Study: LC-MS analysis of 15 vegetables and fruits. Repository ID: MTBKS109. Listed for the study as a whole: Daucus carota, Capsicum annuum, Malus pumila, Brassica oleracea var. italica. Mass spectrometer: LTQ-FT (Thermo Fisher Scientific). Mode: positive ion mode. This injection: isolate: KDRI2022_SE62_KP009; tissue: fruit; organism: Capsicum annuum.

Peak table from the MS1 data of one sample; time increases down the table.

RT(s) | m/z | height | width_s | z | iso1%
320 | 677.021 | 1.5e4 | 99 | - | -
320 | 675.749 | 1.4e4 | 88 | - | -
347 | 249.206 | 2.0e4 | 241 | 1 | 16
353 | 391.283 | 1.6e4 | 259 | 1 | 25
383 | 199.988 | 1.8e4 | 187 | - | -
476 | 436.341 | 1.7e4 | 194 | - | -
575 | 613.692 | 1.2e5 | 32 | - | -
575 | 611.596 | 6.6e4 | 29 | - | -
575 | 584.897 | 6.0e4 | 40 | - | -
578 | 612.643 | 1.4e5 | 40 | - | -
578 | 537.934 | 1.1e5 | 36 | - | -
578 | 967.414 | 1.1e5 | 38 | - | -
578 | 539.931 | 9.9e4 | 27 | - | -
578 | 615.795 | 9.9e4 | 43 | - | -
578 | 327.984 | 8.1e4 | 36 | - | -
578 | 672.801 | 7.1e4 | 36 | - | -
578 | 174.025 | 5.6e4 | 40 | - | -
583 | 843.094 | 1.6e5 | 44 | - | -
583 | 151.035 | 1.6e5 | 43 | - | -
583 | 425.953 | 1.4e5 | 43 | - | -
583 | 218.984 | 1.3e5 | 43 | - | -
583 | 967.424 | 1.2e5 | 40 | - | -
583 | 610.564 | 8.4e4 | 42 | - | -
583 | 672.378 | 6.8e4 | 29 | - | -
583 | 193.062 | 3.1e4 | 41 | - | -
586 | 562.951 | 1.1e5 | 22 | - | -
586 | 371.957 | 9.3e4 | 28 | - | -
586 | 426.950 | 8.0e4 | 36 | - | -
586 | 167.013 | 7.6e4 | 36 | - | -
586 | 400.938 | 6.2e4 | 29 | - | -
589 | 674.480 | 1.5e5 | 40 | - | -
589 | 959.679 | 1.2e5 | 22 | - | -
589 | 394.973 | 1.2e5 | 28 | - | -
589 | 539.936 | 1.1e5 | 36 | - | -
589 | 440.933 | 1.0e5 | 40 | - | -
589 | 185.023 | 8.5e4 | 24 | - | -
589 | 676.607 | 7.4e4 | 16 | - | -
589 | 146.030 | 7.1e4 | 29 | - | -
589 | 674.906 | 6.4e4 | 29 | - | -
592 | 234.961 | 1.0e5 | 36 | - | -
592 | 538.937 | 8.0e4 | 40 | - | -
592 | 467.928 | 7.9e4 | 21 | - | -
592 | 750.986 | 6.8e4 | 32 | - | -
592 | 190.003 | 4.6e4 | 16 | - | -
595 | 441.930 | 9.8e4 | 28 | - | -
595 | 483.901 | 7.6e4 | 10 | - | -
595 | 554.910 | 4.8e4 | 19 | - | -
618 | 218.150 | 1.7e4 | 15 | - | -
618 | 275.171 | 1.1e4 | 27 | - | -
621 | 477.270 | 6.8e4 | 18 | - | -
621 | 324.207 | 2.7e4 | 32 | - | -
621 | 315.187 | 2.5e4 | 18 | - | -
621 | 751.770 | 1.6e4 | 20 | - | -
625 | 461.292 | 1.1e5 | 14 | 1 | 28
625 | 607.398 | 1.0e5 | 14 | 1 | 43
625 | 638.340 | 8.4e4 | 14 | - | -
625 | 276.155 | 1.3e4 | 20 | - | -
629 | 309.165 | 1.1e5 | 22 | - | -
629 | 493.243 | 2.7e4 | 18 | - | -
641 | 223.024 | 1.4e5 | 18 | - | -
645 | 615.790 | 3.4e4 | 18 | - | -
645 | 202.030 | 3.4e4 | 36 | - | -
650 | 429.239 | 2.8e4 | 31 | - | -
655 | 616.674 | 6.7e4 | 28 | - | -
655 | 676.594 | 4.2e4 | 22 | - | -
655 | 287.162 | 3.5e4 | 54 | - | -
663 | 274.873 | 6.1e4 | 20 | - | -
667 | 610.717 | 1.2e5 | 27 | - | -
667 | 546.727 | 1.1e5 | 25 | - | -
667 | 526.756 | 1.0e5 | 34 | - | -
667 | 694.680 | 9.3e4 | 31 | - | -
667 | 358.833 | 8.5e4 | 25 | - | -
667 | 442.796 | 8.5e4 | 31 | - | -
667 | 567.833 | 8.4e4 | 16 | - | -
667 | 399.911 | 7.0e4 | 30 | - | -
672 | 673.648 | 6.9e4 | 24 | - | -
672 | 231.988 | 5.2e4 | 34 | - | -
679 | 610.564 | 4.5e4 | 39 | - | -
682 | 751.766 | 7.6e4 | 24 | - | -
693 | 843.096 | 1.5e5 | 34 | - | -
693 | 615.789 | 7.5e4 | 25 | - | -
699 | 750.985 | 6.3e4 | 69 | - | -
699 | 673.639 | 4.8e4 | 35 | - | -
701 | 674.483 | 1.6e5 | 59 | - | -
701 | 612.646 | 1.4e5 | 56 | - | -
701 | 615.792 | 1.0e5 | 23 | - | -
701 | 847.064 | 7.6e4 | 26 | - | -
701 | 610.569 | 6.4e4 | 25 | - | -
701 | 676.594 | 6.2e4 | 54 | - | -
704 | 553.165 | 1.6e5 | 13 | - | -
707 | 967.421 | 9.3e4 | 32 | - | -
707 | 184.073 | 8.2e4 | 13 | - | -
709 | 562.950 | 9.1e4 | 63 | - | -
712 | 813.300 | 9.7e4 | 10 | - | -
714 | 670.710 | 8.5e4 | 50 | - | -
717 | 250.139 | 1.2e5 | 10 | - | -
717 | 611.949 | 3.2e4 | 25 | - | -
722 | 462.180 | 1.3e5 | 16 | - | -
722 | 300.128 | 8.0e4 | 16 | - | -
722 | 296.097 | 6.7e4 | 15 | - | -
725 | 328.123 | 9.5e4 | 13 | - | -
732 | 176.103 | 8.5e4 | 12 | - | -
737 | 273.108 | 1.2e5 | 13 | - | -
737 | 829.283 | 1.1e5 | 10 | - | -
737 | 261.037 | 1.0e5 | 17 | - | -
737 | 603.151 | 6.1e4 | 20 | - | -
739 | 264.107 | 8.1e4 | 25 | - | -
742 | 472.166 | 1.4e5 | 18 | - | -
742 | 585.141 | 1.0e5 | 28 | - | -
742 | 145.049 | 7.6e4 | 31 | - | -
745 | 614.267 | 1.6e5 | 24 | - | -
745 | 271.081 | 1.0e5 | 24 | - | -
745 | 1124.116 | 8.4e4 | 21 | - | -
749 | 748.641 | 1.3e5 | 41 | - | -
749 | 310.113 | 1.1e5 | 21 | - | -
749 | 384.148 | 9.3e4 | 28 | - | -
749 | 751.772 | 8.9e4 | 24 | - | -
749 | 959.670 | 7.8e4 | 68 | - | -
749 | 451.146 | 6.7e4 | 15 | - | -
749 | 676.601 | 6.5e4 | 25 | - | -
749 | 325.072 | 5.2e4 | 27 | - | -
749 | 671.539 | 4.4e4 | 27 | - | -
749 | 325.062 | 3.5e4 | 21 | - | -
753 | 843.096 | 1.6e5 | 32 | - | -
753 | 770.236 | 1.3e5 | 15 | - | -
753 | 671.962 | 1.3e5 | 31 | - | -
753 | 613.693 | 1.2e5 | 32 | - | -
753 | 959.682 | 1.1e5 | 94 | - | -
753 | 684.256 | 7.1e4 | 38 | - | -
753 | 675.323 | 5.2e4 | 33 | - | -
753 | 321.503 | 4.3e4 | 15 | - | -
757 | 457.166 | 1.2e5 | 21 | - | -
760 | 639.232 | 1.3e5 | 10 | - | -
763 | 885.247 | 1.2e5 | 19 | - | -
763 | 353.084 | 1.1e5 | 21 | - | -
763 | 503.208 | 1.1e5 | 16 | - | -
763 | 867.238 | 9.7e4 | 33 | - | -
763 | 191.102 | 7.4e4 | 9 | - | -
763 | 198.097 | 3.5e4 | 42 | - | -
767 | 204.086 | 1.2e5 | 81 | - | -
767 | 234.097 | 8.6e4 | 14 | - | -
767 | 388.093 | 6.9e4 | 11 | - | -
767 | 284.135 | 5.3e4 | 12 | - | -
767 | 638.210 | 4.7e4 | 14 | - | -
770 | 249.108 | 9.4e4 | 10 | - | -
772 | 591.224 | 1.0e5 | 12 | - | -
772 | 323.074 | 6.7e4 | 12 | - | -
772 | 388.145 | 5.9e4 | 9 | - | -
772 | 385.092 | 4.0e4 | 16 | - | -
772 | 305.134 | 2.9e4 | 20 | - | -
774 | 446.186 | 1.6e5 | 25 | - | -
774 | 387.160 | 1.2e5 | 9 | - | -
774 | 272.133 | 9.4e4 | 12 | - | -
774 | 376.127 | 9.0e4 | 9 | - | -
774 | 635.177 | 7.9e4 | 9 | - | -
774 | 279.048 | 5.2e4 | 26 | - | -
774 | 441.100 | 5.2e4 | 46 | - | -
774 | 401.176 | 4.2e4 | 9 | - | -
776 | 276.119 | 1.4e5 | 13 | - | -
776 | 255.107 | 1.1e5 | 12 | - | -
776 | 448.165 | 1.1e5 | 42 | - | -
776 | 547.197 | 9.9e4 | 12 | - | -
776 | 261.144 | 3.9e4 | 20 | - | -
779 | 1065.315 | 1.2e5 | 22 | - | -
779 | 533.217 | 9.4e4 | 16 | - | -
779 | 361.152 | 8.4e4 | 38 | - | -
779 | 388.181 | 8.0e4 | 30 | - | -
779 | 703.266 | 7.6e4 | 25 | - | -
779 | 945.264 | 3.8e4 | 18 | - | -
779 | 432.169 | 3.2e4 | 33 | - | -
779 | 1120.626 | 3.1e4 | 33 | - | -
782 | 637.231 | 8.4e4 | 28 | - | -
782 | 489.193 | 8.2e4 | 30 | - | -
782 | 687.171 | 7.6e4 | 12 | - | -
782 | 431.139 | 7.5e4 | 15 | - | -
782 | 1047.296 | 6.0e4 | 18 | - | -
782 | 1125.881 | 3.6e4 | 18 | - | -
785 | 638.192 | 1.2e5 | 20 | 1 | 32
785 | 525.122 | 1.2e5 | 15 | - | -
785 | 251.076 | 1.2e5 | 22 | - | -
785 | 231.134 | 1.1e5 | 16 | - | -
785 | 684.254 | 1.0e5 | 15 | - | -
785 | 667.228 | 7.9e4 | 15 | - | -
785 | 363.068 | 7.2e4 | 18 | - | -
785 | 1044.384 | 7.0e4 | 20 | - | -
785 | 296.134 | 5.1e4 | 10 | - | -
785 | 296.079 | 4.6e4 | 13 | - | -
785 | 864.323 | 3.7e4 | 20 | - | -
788 | 504.191 | 1.5e5 | 16 | - | -
788 | 782.231 | 1.1e5 | 10 | - | -
788 | 269.086 | 1.0e5 | 22 | - | -
788 | 384.150 | 8.5e4 | 18 | - | -
788 | 685.238 | 7.5e4 | 12 | - | -
788 | 963.298 | 5.7e4 | 12 | - | -
788 | 537.167 | 4.5e4 | 20 | - | -
788 | 423.089 | 3.7e4 | 15 | - | -
792 | 278.069 | 4.5e4 | 14 | - | -
792 | 875.259 | 3.8e4 | 25 | - | -
795 | 883.256 | 1.3e5 | 17 | 2 | 73
795 | 704.210 | 4.3e4 | 31 | - | -
795 | 365.105 | 4.1e4 | 30 | - | -
795 | 460.114 | 1.8e4 | 17 | - | -
797 | 605.202 | 1.6e5 | 10 | 1 | 21
797 | 666.175 | 1.6e5 | 10 | - | -
797 | 738.150 | 1.3e5 | 24 | 1 | 49
797 | 205.118 | 1.2e5 | 13 | - | -
797 | 576.097 | 6.2e4 | 13 | - | -
797 | 219.097 | 4.1e4 | 13 | - | -
797 | 370.082 | 3.4e4 | 29 | - | -
797 | 533.153 | 3.3e4 | 23 | - | -
797 | 307.041 | 1.3e4 | 13 | - | -
800 | 591.223 | 1.2e5 | 14 | - | -
800 | 541.141 | 7.6e4 | 24 | 2 | 62
800 | 610.220 | 4.2e4 | 35 | - | -
800 | 263.087 | 3.0e4 | 10 | - | -
800 | 385.090 | 3.0e4 | 14 | - | -
802 | 249.108 | 6.7e4 | 16 | - | -
802 | 340.123 | 3.7e4 | 13 | - | -
805 | 588.098 | 9.6e4 | 13 | - | -
805 | 222.097 | 3.7e4 | 12 | - | -
805 | 305.133 | 1.8e4 | 16 | - | -
809 | 306.154 | 7.9e4 | 33 | - | -
809 | 293.063 | 4.6e4 | 18 | - | -
813 | 242.087 | 1.0e5 | 16 | - | -
813 | 270.118 | 4.9e4 | 16 | - | -
817 | 1027.371 | 7.8e4 | 30 | - | -
817 | 384.149 | 7.4e4 | 16 | - | -
817 | 428.036 | 7.3e4 | 61 | - | -
817 | 207.050 | 4.9e4 | 27 | - | -
817 | 189.039 | 4.3e4 | 19 | - | -
821 | 959.677 | 5.8e4 | 27 | - | -
828 | 613.693 | 6.6e4 | 40 | - | -
828 | 847.064 | 5.6e4 | 32 | - | -
828 | 846.071 | 4.7e4 | 97 | - | -
832 | 751.770 | 6.6e4 | 47 | - | -
832 | 747.860 | 2.1e4 | 35 | - | -
836 | 674.482 | 1.6e5 | 32 | - | -
836 | 964.825 | 1.5e5 | 32 | - | -
836 | 748.644 | 1.5e5 | 28 | - | -
836 | 612.646 | 1.5e5 | 32 | - | -
836 | 671.963 | 1.4e5 | 31 | - | -
836 | 615.792 | 8.6e4 | 40 | - | -
836 | 561.196 | 7.8e4 | 35 | - | -
836 | 676.597 | 6.7e4 | 35 | - | -
840 | 614.265 | 1.6e5 | 35 | - | -
840 | 470.143 | 1.6e5 | 12 | - | -
840 | 307.083 | 1.4e5 | 12 | - | -
840 | 967.422 | 1.0e5 | 32 | - | -
840 | 670.707 | 9.3e4 | 32 | - | -
840 | 562.953 | 8.1e4 | 36 | - | -
840 | 610.561 | 6.4e4 | 54 | - | -
852 | 321.092 | 6.5e4 | 20 | - | -
852 | 351.175 | 3.1e4 | 25 | - | -
856 | 409.181 | 6.7e4 | 25 | - | -
856 | 251.069 | 6.5e4 | 16 | - | -
856 | 381.079 | 3.3e4 | 66 | - | -
860 | 630.249 | 5.4e4 | 23 | - | -
860 | 317.218 | 2.4e4 | 18 | - | -
865 | 274.092 | 7.1e4 | 23 | - | -
865 | 330.058 | 4.7e4 | 19 | - | -
870 | 246.144 | 1.3e5 | 20 | - | -
870 | 347.228 | 4.3e4 | 24 | - | -
870 | 322.186 | 4.2e4 | 20 | - | -
870 | 326.181 | 2.5e4 | 20 | - | -
870 | 263.016 | 2.4e4 | 40 | - | -
870 | 310.096 | 1.9e4 | 24 | - | -
870 | 219.026 | 1.4e4 | 41 | - | -
875 | 312.111 | 7.8e4 | 37 | - | -
875 | 344.091 | 7.0e4 | 37 | - | -
875 | 260.196 | 4.4e4 | 37 | - | -
875 | 441.152 | 2.9e4 | 19 | - | -
875 | 310.139 | 1.8e4 | 28 | - | -
880 | 304.150 | 5.5e4 | 32 | - | -
880 | 1124.101 | 2.1e4 | 44 | - | -
880 | 397.054 | 1.9e4 | 26 | - | -
880 | 751.777 | 1.7e4 | 35 | - | -
880 | 294.100 | 1.4e4 | 19 | - | -
885 | 219.133 | 1.6e5 | 23 | - | -
885 | 388.254 | 1.0e5 | 23 | - | -
885 | 269.160 | 5.9e4 | 37 | - | -
885 | 449.223 | 3.6e4 | 18 | - | -
885 | 369.010 | 2.0e4 | 28 | - | -
885 | 241.155 | 1.6e4 | 22 | - | -
885 | 611.951 | 1.3e4 | 87 | - | -
888 | 492.173 | 8.1e4 | 26 | - | -
888 | 294.154 | 5.0e4 | 57 | - | -
893 | 150.058 | 1.6e5 | 30 | - | -
893 | 607.078 | 4.7e4 | 21 | - | -
893 | 374.110 | 3.3e4 | 26 | - | -
893 | 589.071 | 2.7e4 | 44 | - | -
897 | 427.016 | 7.7e4 | 26 | - | -
897 | 562.138 | 1.8e4 | 21 | - | -
897 | 381.186 | 1.4e4 | 26 | - | -
901 | 283.128 | 2.4e4 | 32 | - | -
901 | 287.980 | 2.0e4 | 22 | - | -
905 | 342.085 | 1.3e5 | 26 | - | -
905 | 260.160 | 3.9e4 | 30 | - | -
905 | 615.038 | 3.3e4 | 61 | - | -
905 | 329.006 | 1.4e4 | 31 | - | -
910 | 360.149 | 2.7e4 | 53 | - | -
910 | 601.046 | 2.5e4 | 40 | - | -
910 | 314.053 | 2.5e4 | 54 | - | -
914 | 423.016 | 1.4e5 | 61 | 1 | 14
914 | 404.034 | 6.5e4 | 51 | - | -
914 | 599.056 | 5.7e4 | 58 | - | -
914 | 428.037 | 5.7e4 | 52 | - | -
914 | 500.047 | 5.1e4 | 54 | - | -
914 | 250.037 | 2.0e4 | 61 | - | -
914 | 326.071 | 1.9e4 | 61 | - | -
914 | 407.020 | 1.4e4 | 18 | - | -
919 | 437.971 | 1.4e5 | 61 | - | -
919 | 604.049 | 1.6e4 | 27 | - | -
923 | 436.984 | 2.1e4 | 70 | - | -
925 | 967.424 | 2.4e4 | 48 | - | -
925 | 823.032 | 2.0e4 | 32 | - | -
925 | 342.139 | 1.7e4 | 48 | - | -
925 | 425.020 | 1.6e4 | 25 | - | -
925 | 249.206 | 1.4e4 | 15 | - | -
925 | 325.088 | 1.3e4 | 46 | - | -
928 | 372.113 | 5.4e4 | 40 | - | -
928 | 614.739 | 5.1e4 | 70 | - | -
928 | 402.087 | 4.9e4 | 57 | - | -
928 | 967.406 | 2.4e4 | 61 | - | -
928 | 215.016 | 2.3e4 | 57 | - | -
928 | 629.007 | 2.3e4 | 44 | - | -
928 | 611.599 | 1.8e4 | 74 | - | -
931 | 393.042 | 2.9e4 | 35 | - | -
931 | 145.049 | 2.1e4 | 335 | - | -
931 | 600.063 | 1.9e4 | 51 | - | -
934 | 385.060 | 7.6e4 | 43 | - | -
934 | 291.010 | 4.2e4 | 40 | - | -
934 | 747.089 | 4.1e4 | 74 | - | -
934 | 407.047 | 3.1e4 | 58 | - | -
934 | 962.243 | 2.8e4 | 36 | - | -
934 | 500.549 | 2.3e4 | 43 | - | -
934 | 147.029 | 2.0e4 | 34 | - | -
934 | 445.975 | 1.9e4 | 45 | - | -
934 | 337.075 | 1.4e4 | 31 | - | -
938 | 175.023 | 4.0e4 | 39 | - | -
938 | 846.066 | 1.7e4 | 124 | - | -
938 | 596.055 | 1.6e4 | 22 | - | -
942 | 238.092 | 5.2e4 | 57 | - | -
942 | 629.015 | 1.5e4 | 25 | - | -
946 | 621.048 | 3.5e4 | 83 | - | -
946 | 308.020 | 3.3e4 | 70 | - | -
946 | 676.598 | 2.0e4 | 45 | - | -
950 | 429.022 | 1.9e4 | 62 | - | -
950 | 562.953 | 1.9e4 | 21 | - | -
953 | 245.077 | 1.5e4 | 80 | - | -
956 | 310.113 | 1.3e5 | 116 | 1 | 15
956 | 748.641 | 3.0e4 | 64 | - | -
963 | 587.092 | 1.3e4 | 25 | - | -
972 | 411.160 | 7.1e4 | 29 | 1 | 20
972 | 205.118 | 1.9e4 | 22 | - | -
976 | 219.134 | 9.3e4 | 29 | - | -
976 | 747.083 | 2.5e4 | 54 | - | -
976 | 397.145 | 1.3e4 | 25 | - | -
976 | 841.118 | 1.2e4 | 36 | - | -
980 | 221.095 | 1.3e4 | 17 | - | -
980 | 329.006 | 1.1e4 | 26 | - | -
984 | 967.409 | 1.6e4 | 46 | - | -
984 | 279.100 | 1.5e4 | 37 | - | -
984 | 298.149 | 1.3e4 | 65 | - | -
988 | 962.234 | 2.0e4 | 21 | - | -
988 | 562.950 | 1.3e4 | 135 | - | -
993 | 381.078 | 3.7e4 | 38 | - | -
993 | 288.203 | 1.3e4 | 23 | - | -
993 | 426.006 | 1.1e4 | 84 | - | -
1003 | 325.210 | 1.2e4 | 158 | - | -
1003 | 361.051 | 1.2e4 | 54 | - | -
1008 | 233.149 | 4.5e4 | 44 | - | -
1008 | 305.062 | 1.5e4 | 79 | - | -
1018 | 607.079 | 1.7e4 | 97 | - | -
1022 | 964.823 | 1.9e4 | 221 | - | -
1031 | 397.055 | 1.2e4 | 82 | - | -
1037 | 318.165 | 4.5e4 | 52 | - | -
1037 | 247.128 | 3.1e4 | 42 | - | -
1037 | 615.007 | 1.6e4 | 98 | - | -
1047 | 260.160 | 1.4e5 | 43 | 1 | 12
1047 | 204.086 | 3.1e4 | 459 | - | -
1047 | 747.089 | 2.1e4 | 139 | - | -
1047 | 268.104 | 2.0e4 | 140 | - | -
1051 | 967.414 | 1.4e4 | 81 | - | -
1051 | 246.144 | 1.2e4 | 37 | - | -
1055 | 376.171 | 1.4e4 | 102 | - | -
1059 | 962.244 | 1.9e4 | 96 | - | -
1069 | 177.039 | 6.0e4 | 120 | - | -
1069 | 959.683 | 1.6e4 | 76 | - | -
1069 | 218.066 | 1.1e4 | 56 | - | -
1074 | 195.087 | 1.1e4 | 243 | - | -
1079 | 612.644 | 2.0e4 | 102 | - | -
1079 | 344.133 | 1.2e4 | 83 | - | -
1079 | 464.011 | 1.2e4 | 70 | - | -
1082 | 306.081 | 2.5e4 | 53 | - | -
1086 | 259.092 | 4.1e4 | 43 | - | -
1089 | 674.480 | 2.1e4 | 26 | - | -
1092 | 322.076 | 2.5e4 | 81 | 1 | 19
1092 | 249.206 | 1.1e4 | 252 | - | -
1147 | 233.149 | 3.5e4 | 73 | - | -
1156 | 374.107 | 5.0e4 | 77 | 1 | 17
